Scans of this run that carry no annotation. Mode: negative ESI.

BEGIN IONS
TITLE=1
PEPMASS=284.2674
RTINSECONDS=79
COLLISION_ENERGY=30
284.2670 999
244.4026 99
58.4029 94
74.1728 91
END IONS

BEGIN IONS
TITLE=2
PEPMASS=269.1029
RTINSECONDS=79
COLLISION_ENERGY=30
229.7966 999
266.2634 970
174.2220 886
59.0472 845
72.9937 845
167.0705 832
END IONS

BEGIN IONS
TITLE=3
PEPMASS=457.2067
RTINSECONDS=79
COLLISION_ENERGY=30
59.0139 999
61.9881 591
187.1663 420
58.0482 400
END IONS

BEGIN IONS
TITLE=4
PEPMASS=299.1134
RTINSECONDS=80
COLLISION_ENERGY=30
217.0028 999
282.9958 409
59.0139 209
57.0349 108
END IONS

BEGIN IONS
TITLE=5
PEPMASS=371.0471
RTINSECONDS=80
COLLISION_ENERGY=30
353.0361 999
59.0139 518
192.8744 104
END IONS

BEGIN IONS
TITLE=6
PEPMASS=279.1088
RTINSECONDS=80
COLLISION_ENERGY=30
233.1068 999
118.6616 995
112.5365 812
136.2262 799
END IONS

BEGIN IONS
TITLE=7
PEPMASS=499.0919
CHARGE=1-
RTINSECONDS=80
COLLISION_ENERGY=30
112.9855 999
61.9883 150
68.9957 118
418.7330 78
195.0687 73
END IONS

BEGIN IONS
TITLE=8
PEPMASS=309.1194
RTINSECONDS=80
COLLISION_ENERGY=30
291.0929 999
291.1991 395
59.0139 391
279.7425 357
258.7727 317
207.0197 307
END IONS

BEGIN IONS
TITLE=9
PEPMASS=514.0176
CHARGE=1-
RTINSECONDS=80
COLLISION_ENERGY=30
61.9883 999
59.0140 176
117.1497 141
227.0660 135
234.9692 135
END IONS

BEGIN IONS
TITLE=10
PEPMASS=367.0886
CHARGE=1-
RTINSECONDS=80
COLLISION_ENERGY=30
352.0599 999
351.0548 174
61.9883 171
59.0137 154
121.1118 124
281.2468 119
END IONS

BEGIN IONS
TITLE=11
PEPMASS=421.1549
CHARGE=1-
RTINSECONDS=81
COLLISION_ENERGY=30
367.0885 999
59.0140 470
171.8724 290
64.9069 274
242.0552 267
END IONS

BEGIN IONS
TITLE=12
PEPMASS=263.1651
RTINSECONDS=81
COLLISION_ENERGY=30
152.0480 999
263.1630 627
94.3574 602
163.6576 575
59.0140 566
171.4669 525
END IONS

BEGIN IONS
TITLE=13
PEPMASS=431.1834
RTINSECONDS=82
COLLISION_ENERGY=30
59.0139 999
353.0376 533
363.2422 307
220.7671 284
END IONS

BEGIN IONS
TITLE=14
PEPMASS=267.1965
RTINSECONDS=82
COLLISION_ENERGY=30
267.2339 999
267.1971 176
267.1498 134
267.2663 76
END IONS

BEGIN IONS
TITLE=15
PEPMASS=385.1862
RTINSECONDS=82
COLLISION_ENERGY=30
367.0899 999
293.0709 571
59.0137 557
385.1819 526
292.7584 264
132.8366 250
55.9656 213
END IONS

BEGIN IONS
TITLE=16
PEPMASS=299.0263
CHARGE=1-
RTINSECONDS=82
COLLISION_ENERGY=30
299.0262 999
217.0032 698
282.9963 445
59.0138 120
79.9618 72
231.1950 67
END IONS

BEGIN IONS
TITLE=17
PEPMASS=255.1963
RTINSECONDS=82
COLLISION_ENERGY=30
255.1967 999
87.0084 124
END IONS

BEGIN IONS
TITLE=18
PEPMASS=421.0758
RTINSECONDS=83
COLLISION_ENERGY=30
59.0140 999
367.0885 906
121.0290 693
339.2917 509
143.0719 477
281.2196 431
402.2408 429
69.9061 416
END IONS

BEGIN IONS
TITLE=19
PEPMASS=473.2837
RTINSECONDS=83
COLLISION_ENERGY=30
59.0138 999
473.2826 165
85.0297 34
END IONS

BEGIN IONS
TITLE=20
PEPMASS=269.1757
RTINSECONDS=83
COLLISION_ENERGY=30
116.9956 999
END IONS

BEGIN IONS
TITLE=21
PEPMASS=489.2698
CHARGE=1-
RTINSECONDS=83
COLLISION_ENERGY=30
59.0138 999
489.2749 528
80.9650 492
87.0094 487
283.1096 466
127.0398 423
129.0412 337
END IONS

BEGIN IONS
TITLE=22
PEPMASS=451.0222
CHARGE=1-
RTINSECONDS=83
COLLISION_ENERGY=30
61.9885 999
234.0132 825
144.9933 773
66.9642 714
END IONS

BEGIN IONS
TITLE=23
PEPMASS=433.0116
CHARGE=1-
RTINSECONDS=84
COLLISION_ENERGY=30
284.9745 999
433.0085 501
59.0140 387
416.9796 144
99.0444 123
END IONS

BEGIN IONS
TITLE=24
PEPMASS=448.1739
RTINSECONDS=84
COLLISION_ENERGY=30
61.9883 999
225.0081 350
226.0071 249
227.0060 84
303.9301 58
84.0606 55
325.1804 50
END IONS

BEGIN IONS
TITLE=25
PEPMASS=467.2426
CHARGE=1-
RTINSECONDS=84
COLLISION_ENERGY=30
59.0138 999
378.1950 140
436.8389 136
147.0702 132
54.9337 130
END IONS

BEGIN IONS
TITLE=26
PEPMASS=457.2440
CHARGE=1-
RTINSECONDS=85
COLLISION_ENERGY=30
59.0139 999
247.1625 512
50.0048 431
358.3512 416
END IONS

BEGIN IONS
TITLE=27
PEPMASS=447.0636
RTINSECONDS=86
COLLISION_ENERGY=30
225.0075 999
59.0139 257
61.9883 226
429.0590 125
122.0279 81
70.8965 80
354.1392 79
353.0385 78
56.9471 74
255.8904 70
END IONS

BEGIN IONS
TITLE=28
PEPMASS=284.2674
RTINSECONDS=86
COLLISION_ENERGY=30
284.2675 999
59.0140 168
62.3473 95
94.2096 82
171.4689 81
56.6056 76
END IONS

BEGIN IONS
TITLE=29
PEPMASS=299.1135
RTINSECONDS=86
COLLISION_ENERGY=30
217.0032 999
282.9954 909
59.0139 185
174.9925 139
152.0450 120
END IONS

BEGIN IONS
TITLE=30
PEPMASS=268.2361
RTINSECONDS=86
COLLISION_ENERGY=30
268.2367 999
138.9948 284
58.0497 258
161.7175 232
END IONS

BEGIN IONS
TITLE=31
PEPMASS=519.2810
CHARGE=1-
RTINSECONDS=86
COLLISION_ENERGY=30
61.9882 999
59.0140 887
99.0453 549
76.4703 489
248.4065 475
122.7822 442
303.4611 430
END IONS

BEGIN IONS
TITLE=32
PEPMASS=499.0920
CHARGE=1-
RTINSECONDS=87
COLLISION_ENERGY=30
112.9853 999
59.0139 224
61.9887 182
68.9955 179
96.0472 123
385.7379 122
END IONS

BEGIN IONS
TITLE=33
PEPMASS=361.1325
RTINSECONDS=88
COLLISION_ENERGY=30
59.0138 999
361.1324 955
301.0246 413
63.9019 72
END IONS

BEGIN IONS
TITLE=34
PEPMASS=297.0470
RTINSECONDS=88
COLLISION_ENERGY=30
297.0475 999
121.0295 458
END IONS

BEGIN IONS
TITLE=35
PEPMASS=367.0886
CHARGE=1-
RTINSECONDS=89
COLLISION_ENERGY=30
352.0587 999
132.0658 301
128.6851 274
END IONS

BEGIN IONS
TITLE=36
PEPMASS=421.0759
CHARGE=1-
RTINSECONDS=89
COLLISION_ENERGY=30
59.0139 999
121.0300 566
304.1928 502
367.0879 500
END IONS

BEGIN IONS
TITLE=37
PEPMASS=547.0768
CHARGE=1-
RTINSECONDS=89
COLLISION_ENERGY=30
59.0139 999
87.0090 580
100.9337 459
222.1744 444
69.0517 424
END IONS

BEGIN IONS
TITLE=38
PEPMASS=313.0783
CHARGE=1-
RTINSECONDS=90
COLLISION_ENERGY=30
91.0219 999
59.0140 59
297.0478 42
74.9907 38
END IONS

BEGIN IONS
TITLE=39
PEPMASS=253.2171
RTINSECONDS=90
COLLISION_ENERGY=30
253.2156 999
209.1551 388
57.5508 145
85.1932 117
144.2359 116
53.3351 115
80.1836 114
END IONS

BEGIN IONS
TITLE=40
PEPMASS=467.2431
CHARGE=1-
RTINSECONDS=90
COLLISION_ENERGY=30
59.0137 999
61.9883 194
297.7879 110
163.0342 101
241.2246 101
150.8762 96
311.6701 94
END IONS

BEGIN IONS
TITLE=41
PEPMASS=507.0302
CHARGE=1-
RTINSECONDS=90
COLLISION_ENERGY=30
284.9747 999
61.9885 122
87.0086 61
67.0785 57
END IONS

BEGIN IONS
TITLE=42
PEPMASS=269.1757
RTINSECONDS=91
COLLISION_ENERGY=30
269.1770 999
152.1615 534
END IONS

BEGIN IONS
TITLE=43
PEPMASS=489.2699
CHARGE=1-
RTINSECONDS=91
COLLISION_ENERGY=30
59.0139 999
489.2722 457
61.9885 363
87.0087 347
283.1093 306
112.1061 302
464.3072 302
438.9152 298
189.0626 296
214.8517 295
END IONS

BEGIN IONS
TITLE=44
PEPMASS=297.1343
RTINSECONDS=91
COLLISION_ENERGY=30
170.8372 999
END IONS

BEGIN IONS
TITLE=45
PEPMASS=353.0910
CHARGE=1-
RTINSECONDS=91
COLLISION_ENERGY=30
59.0138 999
293.0706 317
124.9384 153
95.0248 152
END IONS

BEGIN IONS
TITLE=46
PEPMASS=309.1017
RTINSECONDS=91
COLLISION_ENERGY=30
150.9895 999
131.2659 696
167.5374 623
249.6463 609
69.3493 603
135.2405 592
86.2712 562
59.5642 518
END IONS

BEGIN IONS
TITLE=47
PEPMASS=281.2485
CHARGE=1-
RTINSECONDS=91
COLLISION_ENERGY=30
281.2486 999
281.1823 11
281.3304 7
281.1414 5
END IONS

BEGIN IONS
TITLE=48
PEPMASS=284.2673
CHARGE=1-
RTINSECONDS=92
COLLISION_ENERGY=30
284.2677 999
57.0421 75
59.0622 73
147.1360 70
END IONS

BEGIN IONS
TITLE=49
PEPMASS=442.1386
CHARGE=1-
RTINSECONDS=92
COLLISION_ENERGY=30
61.9882 999
59.0139 382
426.0794 352
284.7691 139
59.0102 108
END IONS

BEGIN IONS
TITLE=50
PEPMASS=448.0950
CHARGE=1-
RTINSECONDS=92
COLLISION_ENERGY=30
61.9883 999
225.0077 510
59.0141 431
377.2346 283
74.9137 248
250.9455 247
END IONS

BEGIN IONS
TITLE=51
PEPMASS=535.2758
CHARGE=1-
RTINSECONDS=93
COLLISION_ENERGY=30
59.0140 999
61.9881 947
175.9079 835
490.8671 830
153.1599 786
455.1260 755
END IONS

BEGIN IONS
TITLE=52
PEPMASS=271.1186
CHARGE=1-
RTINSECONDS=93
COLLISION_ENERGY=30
271.1207 999
87.0088 683
73.0295 502
59.0141 476
108.9246 386
264.2287 345
END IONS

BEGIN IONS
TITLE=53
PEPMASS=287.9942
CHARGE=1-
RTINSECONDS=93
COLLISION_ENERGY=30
59.0138 999
227.9746 192
203.9740 140
99.1331 83
268.1448 83
END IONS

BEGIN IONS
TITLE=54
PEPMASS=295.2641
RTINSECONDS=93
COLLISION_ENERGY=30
295.2653 999
50.2744 101
END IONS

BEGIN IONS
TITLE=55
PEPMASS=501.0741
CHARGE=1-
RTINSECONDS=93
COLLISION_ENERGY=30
501.0759 999
284.9762 611
353.0386 503
59.0138 363
61.9883 269
121.0303 250
367.7834 242
112.9850 233
291.7431 218
155.8806 191
56.0527 177
END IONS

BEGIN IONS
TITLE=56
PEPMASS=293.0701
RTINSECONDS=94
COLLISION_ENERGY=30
59.0139 999
233.1040 673
163.0037 661
191.0714 596
154.1592 392
193.0885 390
102.8583 333
126.9412 324
END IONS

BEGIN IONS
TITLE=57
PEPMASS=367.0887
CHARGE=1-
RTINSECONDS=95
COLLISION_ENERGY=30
367.0888 999
351.0585 189
54.8953 62
END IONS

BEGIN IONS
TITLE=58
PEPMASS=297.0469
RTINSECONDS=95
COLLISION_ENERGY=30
297.0496 999
59.0137 700
174.0574 601
130.9013 544
71.0049 544
161.0352 488
END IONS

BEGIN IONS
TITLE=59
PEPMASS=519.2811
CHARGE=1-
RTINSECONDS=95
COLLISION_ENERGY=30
113.0608 999
97.0653 853
311.2904 847
254.2521 813
288.1516 805
259.1490 764
96.1183 741
105.0480 733
197.7621 660
END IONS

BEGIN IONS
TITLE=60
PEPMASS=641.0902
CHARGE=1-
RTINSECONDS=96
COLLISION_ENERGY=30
284.9749 999
94.9966 455
81.0844 317
96.9610 316
451.3174 315
144.0093 304
385.0810 303
END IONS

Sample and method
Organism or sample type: Caenorhabditis elegans
Acquired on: Thermo Orbitrap ID-X Tribrid
Run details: genotype: osm-8(dr170) mutant; material: whole worms (day 1 adults); time: day 1 adult; medium: NGM plates with OP50, 51 mM NaCl; method: negative mode lipidomics, C18; sample source: C.Elegans tissue
Data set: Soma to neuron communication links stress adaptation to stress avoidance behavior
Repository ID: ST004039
